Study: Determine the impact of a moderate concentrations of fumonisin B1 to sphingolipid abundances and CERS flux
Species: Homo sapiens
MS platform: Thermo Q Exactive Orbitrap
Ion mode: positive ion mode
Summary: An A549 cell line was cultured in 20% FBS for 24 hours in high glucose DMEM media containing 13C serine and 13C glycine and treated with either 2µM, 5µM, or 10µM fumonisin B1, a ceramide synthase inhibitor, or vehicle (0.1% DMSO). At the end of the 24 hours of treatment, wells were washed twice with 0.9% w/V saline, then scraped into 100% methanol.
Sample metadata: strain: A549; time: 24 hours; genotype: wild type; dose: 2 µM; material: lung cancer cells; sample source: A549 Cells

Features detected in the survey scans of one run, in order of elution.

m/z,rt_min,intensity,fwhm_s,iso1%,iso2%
862.731,13.56,5.9e5,15,51,-
727.701,13.56,2.9e5,18,-,-
1404.265,13.56,1.8e5,6,-,-
647.670,13.57,5.8e5,6,47,-
664.697,13.57,4.1e5,6,50,-
878.661,13.57,1.8e5,9,-,-
1451.258,13.57,1.7e5,7,132,-
944.711,13.57,1.7e5,19,-,-
827.672,13.58,2.8e5,8,-,-
860.695,13.58,2.4e5,5,-,-
917.682,13.58,2.1e5,9,-,-
1503.274,13.58,1.7e5,2,-,-
320.170,13.59,1.8e6,337,-,-
1503.409,13.59,6.1e5,15,-,-
824.651,13.59,4.0e5,8,59,-
845.711,13.59,3.8e5,7,-,-
1205.315,13.59,2.8e5,5,83,61
684.650,13.59,2.5e5,7,-,-
836.179,13.59,2.2e5,4,-,-
1204.315,13.59,2.2e5,9,-,-
333.300,13.59,1.8e5,12,-,-
748.543,13.59,1.8e5,23,-,-
517.447,13.59,1.7e5,49,-,-
645.655,13.59,1.7e5,9,-,-
1499.412,13.60,1.4e6,16,-,-
895.642,13.60,5.4e5,12,-,-
807.673,13.60,4.5e5,11,-,-
839.187,13.60,3.1e5,6,-,-
1246.034,13.60,2.9e5,4,110,-
838.184,13.60,1.9e5,5,-,-
855.663,13.61,9.2e5,7,-,-
853.657,13.61,8.1e5,7,75,-
831.725,13.61,2.6e5,7,-,-
848.721,13.61,2.3e5,8,-,-
1630.394,13.61,2.1e5,4,161,-
1275.516,13.61,2.1e5,4,96,-
734.526,13.61,1.6e5,7,-,-
714.604,13.62,2.8e5,7,71,-
846.714,13.62,2.5e5,8,-,-
778.609,13.62,2.0e5,8,-,-
774.602,13.62,1.8e5,5,-,-
1655.387,13.62,1.7e5,4,110,-
871.813,13.62,1.5e5,17,-,-
913.668,13.62,1.5e5,4,-,-
808.623,13.63,6.7e5,5,48,-
634.613,13.63,4.3e5,13,59,87
824.698,13.63,3.9e5,6,-,-
896.645,13.63,3.2e5,9,-,-
922.661,13.63,2.5e5,13,-,-
1609.508,13.63,2.1e5,9,102,49
664.652,13.63,1.9e5,4,-,-
792.781,13.63,1.8e5,9,-,-
654.630,13.63,1.5e5,3,-,-
1502.410,13.63,1.1e6,14,-,-
897.649,13.63,7.0e5,10,35,26
847.718,13.63,4.7e5,6,-,-
882.696,13.63,3.4e5,15,-,-
1559.405,13.63,1.8e5,5,-,-
652.624,13.63,1.8e5,4,-,-
836.595,13.63,1.6e5,17,-,-
1217.389,13.63,1.5e5,6,-,-
606.610,13.64,1.5e6,5,41,9
604.603,13.64,1.3e6,6,63,-
500.472,13.64,1.1e6,10,-,-
624.620,13.64,1.0e6,5,35,-
806.669,13.64,9.4e5,10,-,-
788.749,13.64,9.1e5,10,20,-
826.704,13.64,4.4e5,6,-,-
644.596,13.64,3.7e5,6,59,-
924.668,13.64,3.2e5,11,-,-
1504.408,13.64,3.1e5,14,-,-
855.813,13.64,2.5e5,21,-,-
856.664,13.64,2.3e5,6,-,-
1614.462,13.64,1.6e5,5,-,-
622.614,13.65,7.6e5,6,50,-
646.602,13.65,4.5e5,5,-,-
538.528,13.65,3.2e5,6,-,-
1498.412,13.66,1.0e6,15,-,-
555.535,13.66,7.6e5,5,-,-
628.552,13.66,4.7e5,8,-,-
825.701,13.66,3.1e5,7,-,-
1028.866,13.66,2.3e5,37,-,-
881.680,13.66,1.9e5,5,-,-
863.698,13.67,1.3e6,9,53,97
501.476,13.67,4.4e5,10,-,-
1492.351,13.67,2.1e5,6,93,-
1558.401,13.67,1.7e5,5,-,-
1479.441,13.67,1.7e5,7,-,-
617.551,13.67,1.6e5,7,-,-
537.525,13.68,8.1e5,6,-,-
577.518,13.68,7.1e5,7,-,-
876.685,13.68,5.0e5,8,57,-
1553.447,13.68,2.6e5,6,74,-
923.664,13.68,1.9e5,14,-,-
652.588,13.68,1.6e5,6,-,-
1500.412,13.69,1.7e6,16,85,-
784.734,13.69,1.1e6,11,-,-
1445.362,13.69,9.9e5,5,92,43
866.710,13.69,7.7e5,7,19,-
792.702,13.69,5.8e5,12,-,-
828.684,13.69,5.6e5,12,-,-
1513.428,13.69,2.7e5,5,-,-
840.648,13.69,2.5e5,8,-,-
542.510,13.69,2.3e5,14,-,-
1505.404,13.69,2.2e5,14,-,-
618.646,13.69,2.2e5,5,-,-
391.284,13.69,1.8e5,55,-,-
747.611,13.69,1.8e5,6,-,-
669.543,13.69,1.6e5,6,-,-
1302.240,13.69,1.5e5,4,87,-
1423.380,13.69,5.4e5,5,96,47
607.652,13.69,3.4e5,5,-,-
1480.445,13.69,1.9e5,4,-,-
883.699,13.69,1.9e5,13,-,-
744.554,13.69,1.7e5,15,-,-
789.689,13.69,1.6e5,6,-,-
1535.411,13.69,1.6e5,3,-,-
1332.322,13.70,1.4e6,4,96,41
1310.340,13.70,7.1e5,4,95,40
1060.640,13.70,2.1e5,10,-,-
836.771,13.71,1.3e6,25,-,-
818.666,13.71,1.0e6,8,58,16
693.629,13.71,8.7e5,6,51,-
857.757,13.71,5.9e5,21,-,-
1327.285,13.71,4.7e5,4,73,30
1024.834,13.71,4.2e5,12,-,-
829.688,13.71,3.6e5,9,-,-
1325.278,13.71,3.0e5,4,109,-
1331.315,13.71,2.6e5,3,-,-
838.777,13.71,2.4e5,17,-,-
1305.303,13.71,2.0e5,4,103,-
1514.432,13.71,1.7e5,4,-,-
676.649,13.72,9.9e5,5,-,-
1512.424,13.72,2.9e5,6,-,-
780.709,13.72,2.1e5,22,-,-
1145.349,13.72,2.0e5,4,77,46
1029.869,13.72,2.0e5,26,-,-
720.657,13.72,1.9e5,16,-,-
834.638,13.72,1.7e5,12,-,-
607.392,13.72,1.6e5,12,-,-
1026.840,13.72,1.5e5,12,-,-
906.696,13.73,2.6e5,8,58,-
612.608,13.73,2.5e5,5,60,-
846.673,13.73,2.4e5,6,-,-
1061.644,13.73,1.7e5,10,-,-
1440.324,13.73,1.7e5,4,67,-
670.611,13.74,1.4e6,6,60,-
614.614,13.74,3.2e5,5,49,-
1274.195,13.74,3.1e5,5,119,-
802.633,13.75,1.1e6,7,63,82
718.650,13.75,1.1e6,16,-,-
661.614,13.75,3.4e5,15,47,-
1025.837,13.75,3.2e5,18,-,-
858.761,13.75,3.2e5,23,-,-
824.615,13.75,2.8e5,6,54,91
847.677,13.75,2.6e5,7,-,-
537.572,13.76,9.5e5,5,38,-
679.431,13.76,1.8e5,5,-,-
597.546,13.76,1.5e5,5,-,-
341.305,13.77,1.5e6,5,20,-
619.616,13.77,1.4e6,10,43,-
624.571,13.77,1.1e6,10,-,-
313.274,13.77,8.2e5,6,20,-
719.654,13.77,6.1e5,14,-,-
772.698,13.77,4.7e5,18,-,-
635.502,13.77,3.6e5,5,45,-
910.823,13.77,1.7e5,24,-,-
1216.067,13.77,1.5e5,4,80,-
723.606,13.78,3.1e5,14,63,-
894.746,13.78,1.7e5,17,-,-
866.662,13.79,8.3e5,10,59,-
772.622,13.79,1.5e5,11,-,-
837.774,13.80,7.8e5,20,-,-
625.575,13.80,4.6e5,10,22,-
910.787,13.80,3.3e5,16,68,-
740.620,13.80,2.0e5,7,56,-
572.562,13.80,1.9e5,6,-,-
852.685,13.81,1.3e6,8,54,17
892.740,13.81,8.1e5,28,62,-
879.742,13.81,5.7e5,46,69,-
563.541,13.81,3.9e5,7,-,-
581.552,13.81,3.1e5,6,48,-
773.701,13.81,2.5e5,24,-,-
470.436,13.81,2.0e5,5,-,-
598.578,13.81,1.7e5,5,-,-
1362.946,13.83,3.1e5,8,86,42
850.631,13.83,2.6e5,8,66,72
687.629,13.83,2.2e5,10,50,-
690.604,13.83,1.9e5,14,-,-
828.649,13.84,1.0e6,7,64,86
1516.423,13.84,4.6e5,5,138,-
1367.901,13.84,1.6e5,7,79,-
810.638,13.85,2.3e5,12,-,-
606.619,13.86,1.6e5,7,-,-
826.715,13.87,2.0e5,6,58,-
848.696,13.87,1.7e5,6,55,-
822.675,13.88,1.1e6,8,58,18
828.721,13.88,2.6e5,6,-,-
850.703,13.88,2.0e5,6,-,-
367.321,13.88,1.6e5,7,-,-
892.678,13.91,1.2e6,10,52,12
626.636,13.92,3.9e5,5,44,-
624.630,13.92,2.7e5,6,53,-
661.518,13.92,2.7e5,6,49,-
674.646,13.92,1.6e5,6,61,-
623.562,13.92,1.5e5,6,-,-
698.634,13.92,1.5e5,7,-,-
339.290,13.93,5.9e5,6,21,-
656.635,13.93,2.8e5,6,59,91
840.701,13.94,2.9e5,6,-,-
522.562,13.95,2.8e5,6,45,-
632.636,13.95,1.8e5,4,-,-
874.632,13.97,1.8e5,6,-,-
854.656,13.97,1.0e6,6,45,11
841.704,13.97,5.2e5,7,40,-
876.637,13.97,2.1e5,6,64,-
711.629,13.97,1.5e5,5,50,-
852.650,13.98,7.0e5,6,70,-
999.823,13.99,3.5e5,19,42,-
942.756,14.00,6.5e5,12,56,26
688.622,14.01,9.9e5,6,64,-
944.712,14.01,3.9e5,8,42,-
666.641,14.02,1.3e6,6,62,-
674.633,14.02,2.0e5,7,41,-
856.725,14.03,6.9e5,6,63,109
878.706,14.03,6.1e5,8,62,96
652.654,14.03,4.5e5,6,53,-
838.714,14.04,4.8e5,5,46,76
1388.963,14.04,4.7e5,7,94,47
1393.918,14.04,2.3e5,7,99,40
620.626,14.04,8.2e5,6,39,9
638.637,14.04,5.5e5,5,37,-
660.617,14.04,5.3e5,8,-,-
880.672,14.04,3.4e5,6,48,-
878.666,14.04,3.1e5,7,70,-
845.740,14.04,2.3e5,8,46,-
929.759,14.05,8.7e5,25,63,22
618.619,14.05,7.9e5,6,59,-
853.706,14.05,5.0e5,8,53,-
998.819,14.05,4.7e5,18,-,-
636.630,14.05,4.6e5,6,61,-
918.695,14.05,3.4e5,18,63,-
861.735,14.05,2.6e5,8,-,-
945.734,14.05,1.9e5,24,-,-
916.679,14.05,1.6e5,8,65,-
1371.936,14.05,1.5e5,7,91,-
894.697,14.06,1.0e6,7,54,-
666.604,14.06,7.0e5,8,43,10
851.699,14.06,4.3e5,9,60,-
780.782,14.06,1.6e5,9,-,-
631.567,14.07,4.5e5,9,45,-
671.560,14.07,4.0e5,7,49,-
658.612,14.07,3.3e5,6,61,-
832.682,14.10,1.6e5,7,50,-
716.620,14.11,2.4e5,9,50,-
686.634,14.11,2.0e5,6,-,-
1280.335,14.11,1.6e5,11,68,45
637.624,14.12,3.4e5,5,38,-
664.652,14.12,2.8e5,6,42,-
644.635,14.12,2.1e5,5,67,-
646.642,14.13,3.7e5,5,39,-
942.694,14.13,3.6e5,9,57,-
662.646,14.13,1.6e5,7,65,-
1279.336,14.14,1.5e5,8,-,-
846.294,14.16,3.6e5,5,73,58
1334.328,14.17,1.5e5,13,47,-
680.634,14.17,1.8e6,16,-,-
778.803,14.17,2.2e5,8,53,-
783.758,14.18,2.1e5,6,60,-
786.639,14.19,4.5e5,9,59,17
681.638,14.21,8.3e5,17,25,-
1333.325,14.21,1.6e5,12,-,-
1328.288,14.24,3.3e5,13,-,-
1419.933,14.24,2.3e5,8,81,46
933.790,14.24,1.7e5,43,-,-
858.696,14.24,5.0e5,16,55,19
1414.978,14.24,4.6e5,7,83,42
804.685,14.26,3.5e5,9,-,-
916.834,14.26,2.8e5,69,-,-
1027.795,14.26,1.5e5,13,101,-
928.835,14.27,1.3e6,43,68,-
1326.281,14.27,6.5e5,13,94,-
828.685,14.27,3.1e5,10,-,-
903.822,14.27,2.1e5,20,33,-
812.654,14.27,1.7e5,8,58,-
840.730,14.28,3.2e5,6,60,-
992.772,14.28,2.9e5,12,-,-
1331.237,14.28,2.8e5,13,92,-
946.728,14.28,2.7e5,10,63,-
842.738,14.29,3.8e5,6,-,-
864.719,14.29,3.1e5,6,56,-
805.689,14.29,1.8e5,10,-,-
862.712,14.30,2.1e5,6,81,-
1027.295,14.30,1.7e5,10,80,46
824.725,14.30,1.6e5,5,59,-
621.629,14.30,1.6e5,7,46,-
993.775,14.31,1.8e5,14,-,-
653.620,14.31,1.7e5,5,-,-
829.690,14.31,1.6e5,11,-,-
675.597,14.31,5.9e5,20,-,-
898.787,14.35,7.7e5,18,58,-
1364.962,14.35,4.7e5,7,81,36
1590.442,14.35,3.6e5,5,154,-
689.564,14.35,3.5e5,18,-,-
1369.917,14.35,2.4e5,6,76,44
1319.237,14.36,1.3e6,14,102,47
884.712,14.36,6.7e5,12,52,15
1324.193,14.36,4.6e5,13,108,64
930.841,14.36,3.1e5,38,26,-
712.682,14.36,2.1e5,7,45,-
881.744,14.36,1.7e5,14,-,-
1347.935,14.36,1.6e5,7,85,-
804.738,14.36,1.5e5,5,55,-
897.634,14.37,2.6e5,5,46,-
854.701,14.38,2.5e5,12,54,-
1402.978,14.38,1.7e5,6,68,34
690.567,14.38,1.6e5,18,-,-
974.819,14.39,7.1e5,79,-,-
558.559,14.39,1.7e5,5,44,-
831.704,14.41,4.4e5,10,-,-
852.683,14.41,1.5e5,12,-,-
969.775,14.43,4.3e5,15,-,-
664.652,14.43,1.9e5,6,-,-
830.701,14.44,7.8e5,12,-,-
662.645,14.45,1.6e5,7,-,-
1440.993,14.45,3.3e5,7,100,-
1871.507,14.45,1.7e5,29,-,-
1325.235,14.46,3.9e5,6,83,37
922.727,14.46,3.6e5,12,61,20
806.724,14.46,2.2e5,34,-,-
1419.922,14.46,1.7e5,9,-,-
968.772,14.47,7.0e5,12,-,-
689.605,14.47,1.9e5,6,-,-
1326.279,14.48,4.6e5,5,75,-
690.608,14.48,4.1e5,6,43,-
614.624,14.48,4.0e5,6,61,-
1324.272,14.48,3.3e5,5,89,-
970.776,14.48,2.1e5,11,-,-
1323.228,14.48,1.7e5,5,121,-
1396.936,14.49,9.6e5,8,46,-
616.630,14.49,7.7e5,5,37,-
1418.918,14.49,3.2e5,8,-,-
1375.957,14.49,2.7e5,7,37,-
688.601,14.49,2.6e5,6,-,-
856.716,14.49,2.3e5,8,62,-
983.805,14.49,1.7e5,26,-,-
1446.952,14.49,1.5e5,8,56,-
1373.950,14.50,7.2e5,8,-,-
1350.374,14.50,7.1e5,9,-,-
865.714,14.50,4.9e5,9,56,94
943.759,14.50,2.4e5,17,-,-
690.500,14.50,1.6e5,5,-,-
1872.507,14.50,1.5e5,35,-,-
1439.896,14.51,1.9e5,6,83,-
908.712,14.51,1.6e5,6,56,-
1395.932,14.52,1.1e6,8,-,-
1417.914,14.52,3.6e5,8,-,-
868.723,14.52,1.9e5,7,-,-
439.378,14.52,1.5e5,6,-,-
1351.375,14.52,9.2e5,10,109,79
656.583,14.52,5.6e5,9,45,-
980.857,14.52,3.2e5,28,25,-
917.837,14.52,2.0e5,73,-,-
1398.942,14.52,1.6e5,7,-,-
661.538,14.52,1.5e5,7,-,-
1374.954,14.53,5.4e5,8,-,-
689.717,14.53,3.9e5,7,53,-
600.593,14.53,1.5e5,4,-,-
862.787,14.54,1.6e6,31,56,-
583.567,14.54,5.3e5,5,33,-
1356.371,14.54,1.6e5,8,-,-
846.696,14.55,1.8e6,10,53,18
605.550,14.55,5.6e5,10,40,-
565.556,14.55,4.9e5,6,41,-
912.803,14.55,3.8e5,31,-,-
706.744,14.55,3.3e5,7,56,-
313.274,14.55,1.5e5,7,-,-
768.708,14.56,1.3e6,10,47,13
830.665,14.56,9.2e5,8,64,-
678.667,14.56,9.2e5,7,50,12
700.650,14.56,6.8e5,6,43,10
658.650,14.56,5.8e5,6,66,-
699.649,14.56,2.6e5,13,-,-
523.473,14.56,1.6e5,12,-,-
660.657,14.57,1.5e6,6,37,7
832.671,14.57,1.3e6,7,43,14
676.661,14.57,4.3e5,6,63,-
918.756,14.57,4.2e5,36,-,-
868.678,14.57,2.7e5,11,56,-
997.628,14.57,2.4e5,6,68,-
853.650,14.57,1.6e5,7,-,-
698.643,14.58,2.6e5,7,-,-
800.690,14.58,1.6e5,10,-,-
854.653,14.58,3.3e5,7,44,-
773.664,14.58,2.2e5,9,-,-
937.806,14.60,3.9e5,27,-,-
852.646,14.60,2.3e5,8,-,-
689.645,14.61,2.4e5,10,53,-
913.805,14.61,2.4e5,28,-,-
587.586,14.63,5.9e5,5,38,-
